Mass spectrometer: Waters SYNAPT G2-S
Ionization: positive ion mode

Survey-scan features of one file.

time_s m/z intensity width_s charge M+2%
175 307.115 2.4e3 32 - -
178 399.125 1.3e4 17 1 -
178 239.089 1.1e4 17 - -
178 207.101 4.2e3 41 - -
178 227.126 3.7e3 20 - -
178 197.080 2.1e3 12 - -
178 471.218 1.5e3 111 - -
178 469.201 1.3e3 25 - -
182 433.236 6.5e4 20 - -
182 463.156 7.0e3 25 1 -
182 451.193 5.9e3 15 - -
182 235.169 4.1e3 15 - -
182 123.081 3.6e3 20 - -
182 151.076 3.4e3 15 - -
182 467.151 2.2e3 15 - -
182 253.142 1.6e3 33 - -
182 275.126 1.1e3 20 - -
187 291.131 8.7e3 17 1 -
187 345.151 5.8e3 25 - -
187 209.116 5.2e3 17 - -
187 425.141 4.5e3 25 - -
187 225.110 2.9e3 20 - -
187 265.105 2.7e3 33 - -
187 469.167 2.5e3 28 - -
187 407.131 2.4e3 28 - -
187 229.121 1.4e3 45 - -
187 265.143 1.2e3 17 - -
187 413.265 1.2e3 40 - -
187 323.158 1.2e3 33 - -
187 252.124 1.0e3 24 - -
190 330.227 3.4e4 17 1 -
190 272.185 2.9e4 25 - -
190 191.070 2.7e4 13 - -
190 284.185 2.0e4 12 - -
190 269.150 4.0e3 20 - -
190 107.049 1.8e3 28 - -
195 483.145 6.4e3 28 - -
195 130.065 4.0e3 17 - -
195 427.157 2.6e3 40 1 -
195 253.104 2.3e3 17 - -
195 245.078 1.8e3 77 - -
195 146.060 1.4e3 22 - -
195 399.164 1.3e3 22 - -
198 346.222 1.1e4 25 - -
198 385.146 9.3e3 17 - -
198 287.146 5.5e3 20 1 -
198 387.161 3.9e3 22 - -
198 473.198 2.2e3 17 - -
198 313.105 1.8e3 25 - -
203 269.135 1.9e3 20 - -
203 305.184 1.3e3 35 - -
203 334.069 1.1e3 24 - -
207 462.231 1.0e4 15 1 -
207 411.197 8.0e3 12 - -
207 181.086 6.5e3 12 - -
207 135.080 4.3e3 20 - -
207 221.079 4.2e3 15 - -
207 332.242 4.2e3 24 - -
207 316.211 3.3e3 17 - -
207 423.126 2.6e3 20 - -
207 225.043 1.5e3 37 - -
210 330.136 5.5e3 20 - -
210 469.179 1.4e3 33 - -
215 170.060 4.2e5 17 - -
215 115.054 1.6e4 17 - -
215 267.120 9.1e3 13 - -
215 302.195 6.5e3 17 - -
215 358.221 5.8e3 21 - -
215 113.986 2.2e3 42 - -
215 365.119 2.2e3 28 - -
215 151.075 1.8e3 20 - -
215 199.021 1.7e3 17 - -
218 401.140 1.8e3 17 - -
218 209.153 1.6e3 37 - -
223 383.130 5.2e4 13 1 -
223 483.145 1.3e4 24 - -
223 130.065 1.0e4 17 - -
223 207.100 5.8e3 17 - -
223 229.141 4.2e3 147 - -
223 387.162 2.7e3 21 - -
223 167.107 2.3e3 21 - -
223 159.956 2.2e3 85 - -
223 121.101 1.7e3 17 - -
223 146.060 1.6e3 28 - -
223 165.054 1.4e3 28 - -
227 449.140 6.3e4 24 - -
227 233.117 7.8e3 25 - -
227 251.126 6.5e3 20 - -
227 137.060 3.8e3 28 - -
227 118.065 2.6e3 17 - -
227 189.091 1.8e3 17 - -
227 497.122 1.5e3 13 - -
227 223.096 1.5e3 17 - -
227 263.089 1.3e3 17 - -
227 199.180 1.1e3 32 - -
227 191.143 1.1e3 25 - -
232 481.130 4.6e3 20 1 -
232 137.988 3.7e3 85 - -
232 190.933 1.8e3 77 - -
232 423.129 1.6e3 32 - -
232 115.965 1.5e3 89 - -
232 144.992 1.5e3 80 - -
232 326.195 1.4e3 15 - -
235 185.115 4.5e3 17 - -
235 425.142 4.1e3 17 1 -
235 217.032 2.5e3 28 - -
239 399.162 2.8e3 25 - -
239 132.081 2.3e3 12 - -
239 126.971 1.7e3 80 - -
243 274.201 1.4e4 20 - -
243 113.964 3.5e3 109 - -
243 215.127 1.2e3 17 - -
243 142.966 1.1e3 85 - -
247 509.160 4.8e4 13 - -
247 328.211 1.5e4 17 1 -
247 265.104 6.5e3 28 - -
247 161.059 6.4e3 28 - -
247 451.192 4.1e3 17 1 -
247 397.145 3.2e3 17 - -
247 287.089 2.5e3 13 - -
247 133.065 2.3e3 17 - -
247 286.200 2.3e3 17 - -
247 195.912 2.1e3 77 - -
247 139.988 1.8e3 109 - -
247 281.099 1.5e3 24 - -
252 409.146 3.7e3 12 - -
260 271.106 1.7e5 20 - -
260 311.080 1.5e4 15 1 -
260 225.110 2.4e3 25 - -
260 251.072 1.5e3 28 - -
264 223.024 2.8e3 12 - -
264 144.071 1.4e3 15 - -
267 139.958 1.8e3 33 - -
272 193.023 2.2e4 13 - -
272 135.089 1.4e4 17 - -
272 107.064 9.4e3 17 - -
272 193.081 9.1e3 12 - -
272 172.940 2.7e3 12 - -
272 140.989 1.7e3 15 - -
272 105.048 1.6e3 20 - -
272 198.981 1.4e3 17 - -
272 147.086 1.4e3 12 - -
272 165.093 1.4e3 20 - -
280 113.940 3.5e3 28 - -
280 126.946 1.8e3 24 - -
280 115.941 1.4e3 24 - -
292 385.147 2.7e3 20 - -
292 114.066 1.3e3 63 - -
292 165.091 1.1e3 15 - -
295 286.201 2.0e6 12 - -
295 227.128 6.1e4 12 - -
295 501.099 8.1e3 12 - -
295 144.102 4.1e3 15 1 -
295 203.107 2.3e3 23 - -
295 125.096 1.8e3 15 - -
295 144.992 1.5e3 63 - -
300 267.120 5.1e4 13 1 -
300 209.116 5.4e3 16 - -
300 180.102 3.2e3 16 1 -
300 289.102 2.3e3 20 - -
300 191.106 1.9e3 16 - -
300 149.096 1.6e3 20 - -
303 330.226 1.6e4 12 - -
303 195.912 2.7e3 63 - -
303 383.131 1.1e3 25 - -
308 149.024 1.3e3 16 - -
308 235.168 1.2e3 16 - -
312 113.964 4.2e3 63 - -
312 159.956 2.6e3 63 - -
312 407.165 2.1e3 41 - -
312 139.988 1.9e3 63 - -
312 142.966 1.2e3 60 - -
312 191.940 1.2e3 76 - -
312 268.910 1.1e3 60 - -
316 497.139 1.5e4 12 - -
316 299.127 5.2e3 15 - -
316 363.104 2.8e3 23 - -
316 126.971 1.8e3 63 - -
316 133.064 1.7e3 15 - -
316 209.939 1.5e3 63 - -
320 463.155 1.1e5 12 1 -
320 151.075 2.2e4 12 - -
320 265.143 9.3e3 15 - -
320 247.132 9.0e3 12 - -
320 123.081 2.0e3 20 - -
320 118.086 2.0e3 63 - -
320 297.167 1.6e3 25 - -
323 425.141 1.5e3 35 - -
323 245.078 1.4e3 63 - -
323 239.058 1.3e3 23 - -
328 170.060 3.4e4 12 - -
328 137.988 4.0e3 63 - -
328 409.145 3.2e3 32 1 -
328 195.101 2.6e3 28 - -
328 163.076 2.2e3 20 - -
328 115.054 1.9e3 16 - -
328 190.933 1.9e3 63 - -
328 407.130 1.4e3 36 - -
332 286.201 4.0e4 13 1 -
332 308.184 3.2e3 16 - -
332 225.148 3.1e3 63 - -
332 305.185 2.4e3 33 1 -
332 227.127 1.8e3 16 - -
332 461.140 1.4e3 16 - -
336 328.211 8.8e3 33 1 -
336 371.166 7.9e3 25 - -
336 455.180 1.7e3 25 - -
336 295.153 1.5e3 23 - -
340 310.201 7.5e4 17 - -
340 345.187 3.2e3 23 1 -
340 130.049 1.4e3 20 - -
345 425.177 3.5e3 15 - -
345 311.146 2.2e3 20 - -
345 333.062 1.8e3 63 - -
345 145.065 1.5e3 20 - -
348 311.080 4.3e3 73 - -
348 249.111 3.6e3 12 - -
348 453.207 2.8e3 15 - -
348 203.106 1.8e3 12 - -
348 221.116 1.7e3 15 - -
348 191.107 1.5e3 12 - -
348 209.117 1.2e3 20 - -
348 100.957 1.1e3 63 - -
357 113.941 3.1e3 17 - -
360 201.087 2.6e3 12 - -
365 311.082 3.0e5 20 - -
368 300.100 3.7e5 17 - -
368 565.040 7.7e4 20 - -
368 313.096 3.9e4 29 - -
368 291.004 6.5e3 15 - -
368 139.057 3.1e3 12 - -
368 117.024 2.7e3 12 - -
368 113.919 2.7e3 29 - -
368 229.035 2.0e3 12 - -
368 118.040 2.0e3 32 - -
368 161.032 1.7e3 24 - -
368 109.058 1.3e3 24 - -
368 129.018 1.0e3 29 - -
373 223.080 5.4e3 15 - -
373 310.957 4.8e3 24 - -
373 205.077 2.9e3 15 - -
373 408.983 2.8e3 20 - -
373 478.994 1.7e3 15 - -
373 399.041 1.6e3 24 - -
373 115.919 1.4e3 24 - -
373 187.073 1.3e3 24 - -
373 159.054 1.3e3 24 - -
373 118.018 1.2e3 24 - -
377 563.020 4.8e4 17 - -
377 410.997 1.4e4 17 - -
377 121.053 8.2e3 17 - -
377 437.004 3.5e3 20 - -
377 235.037 2.9e3 17 - -
377 195.060 2.3e3 12 - -
377 167.040 2.2e3 12 - -
377 415.026 2.0e3 15 - -
377 297.049 1.8e3 15 - -
377 145.044 1.6e3 24 - -
377 135.064 1.5e3 24 - -
380 200.974 1.4e4 12 - -
380 271.097 6.8e3 15 - -
380 229.050 6.2e3 24 1 -
380 307.039 4.9e3 20 - -
380 398.094 4.6e3 12 - -
380 253.042 4.2e3 15 - -
380 476.980 3.9e3 12 - -
380 133.048 3.2e3 24 - -
380 237.015 3.1e3 15 - -
380 151.052 2.9e3 20 - -
380 139.933 2.2e3 24 - -
380 412.118 1.9e3 20 - -
380 295.035 1.8e3 24 - -
380 233.024 1.7e3 15 - -
380 179.035 1.7e3 25 - -
380 165.025 1.6e3 15 - -
380 221.066 1.4e3 24 - -
380 137.005 1.4e3 17 - -
380 175.078 1.1e3 15 - -
385 354.085 4.6e3 15 - -
385 277.032 4.6e3 12 - -
385 305.064 2.3e3 29 - -
385 198.942 1.9e3 15 - -
385 147.058 1.8e3 12 - -
385 147.021 1.4e3 24 - -
385 114.021 1.1e3 24 - -
385 451.012 1.0e3 15 - -
402 179.071 1.2e3 44 - -
406 121.101 3.6e3 12 - -
406 131.086 2.3e3 12 - -
406 453.207 1.7e3 12 - -
406 118.066 1.6e3 12 - -
406 354.134 1.5e3 15 - -
406 113.964 1.5e3 44 - -
406 175.111 1.3e3 12 - -
406 235.169 1.2e3 15 - -
406 275.162 1.2e3 20 - -
406 279.158 1.2e3 15 - -
406 180.102 1.1e3 12 - -
409 358.258 5.6e4 12 - -
409 412.284 8.6e3 12 - -
409 165.091 3.2e3 29 - -
409 319.190 2.4e3 24 - -
409 384.273 2.3e3 29 - -
409 435.198 2.2e3 24 - -
409 161.133 2.1e3 20 - -
409 495.221 2.0e3 24 - -
409 379.209 1.8e3 24 - -
409 137.987 1.4e3 40 - -
409 245.155 1.2e3 32 - -
409 119.086 1.2e3 24 - -
409 147.117 1.2e3 32 - -
414 535.286 2.1e4 24 - -
414 430.294 1.3e4 12 - -
414 453.171 3.7e3 12 - -
414 441.208 3.6e3 17 - -
414 179.143 1.7e3 25 - -
414 279.093 1.3e3 104 - -
414 337.252 1.3e3 15 - -
414 175.148 1.1e3 32 - -
418 467.151 6.8e4 12 - -
418 414.299 1.4e4 12 1 -
418 251.128 1.0e4 12 - -
418 340.247 8.3e3 17 - -
418 261.109 5.5e3 20 - -
418 485.234 2.7e3 28 - -
418 432.310 1.7e3 25 - -
418 118.086 1.6e3 88 - -
422 255.210 1.5e4 22 - -
422 437.213 5.9e3 17 - -
422 479.223 5.4e3 17 - -
422 413.177 3.7e3 17 - -
422 523.250 2.9e3 12 - -
422 247.131 1.6e3 48 - -
422 251.163 1.4e3 35 - -
422 159.117 1.3e3 29 - -
422 172.976 1.2e3 29 - -
422 199.147 1.2e3 22 - -
422 233.154 1.2e3 32 - -
422 145.101 1.1e3 29 - -
422 203.179 1.1e3 29 - -
426 533.269 7.4e3 25 - -
426 299.236 4.7e3 28 - -
426 371.257 2.0e3 28 - -
426 223.170 1.8e3 17 - -
426 281.226 1.8e3 28 - -
426 205.159 1.6e3 24 - -
426 631.344 1.2e3 20 - -
426 187.148 1.1e3 35 - -
431 556.311 1.3e4 12 - -
431 557.305 2.4e3 17 - -
431 114.066 1.4e3 175 - -
434 342.264 1.2e4 17 - -
438 357.278 4.2e3 15 - -
442 288.290 8.9e4 12 - -
442 373.273 7.5e3 23 - -
442 115.964 2.0e3 132 - -
446 419.203 1.1e3 16 - -
451 405.224 2.2e3 21 - -
451 245.078 1.3e3 72 - -
454 449.250 3.0e3 20 1 -
454 537.301 1.4e3 12 - -
454 493.274 1.4e3 28 1 -
454 463.230 1.4e3 33 - -
459 209.117 2.4e4 31 - -
462 350.253 1.2e3 24 - -
466 100.957 2.4e3 135 - -
474 316.320 5.7e3 28 - -
474 268.263 2.6e3 23 - -
478 337.234 1.2e3 13 - -
482 139.988 4.5e3 135 - -
482 141.983 2.0e3 135 - -
490 359.240 1.3e4 16 1 -
493 332.331 6.6e3 24 - -
506 124.964 1.1e3 108 - -
518 365.135 1.9e4 12 1 -
521 313.235 5.4e3 15 - -
521 269.209 1.5e3 15 - -
521 299.161 1.1e3 47 1 -
529 301.141 3.8e3 13 - -
542 327.249 2.0e3 15 - -
546 419.274 1.4e3 12 - -
546 331.222 1.2e3 16 - -
554 297.239 3.6e3 16 - -
557 341.265 2.7e3 21 1 -
562 385.291 1.4e3 16 - -
570 311.255 1.1e4 12 1 -
570 355.280 5.5e3 12 1 -
570 170.096 2.2e3 202 - -
573 256.262 1.4e3 20 - -
585 173.078 1.5e3 284 - -
590 325.270 1.9e3 13 - -
598 369.295 1.6e3 23 - -
618 217.104 1.6e3 288 - -
630 124.087 2.4e3 276 - -
638 429.238 2.1e3 23 - -
638 413.264 1.7e3 15 - -
638 393.297 1.4e3 15 - -
645 226.152 1.1e3 242 - -
663 311.080 1.6e4 268 - -
731 229.141 1.7e4 304 - -
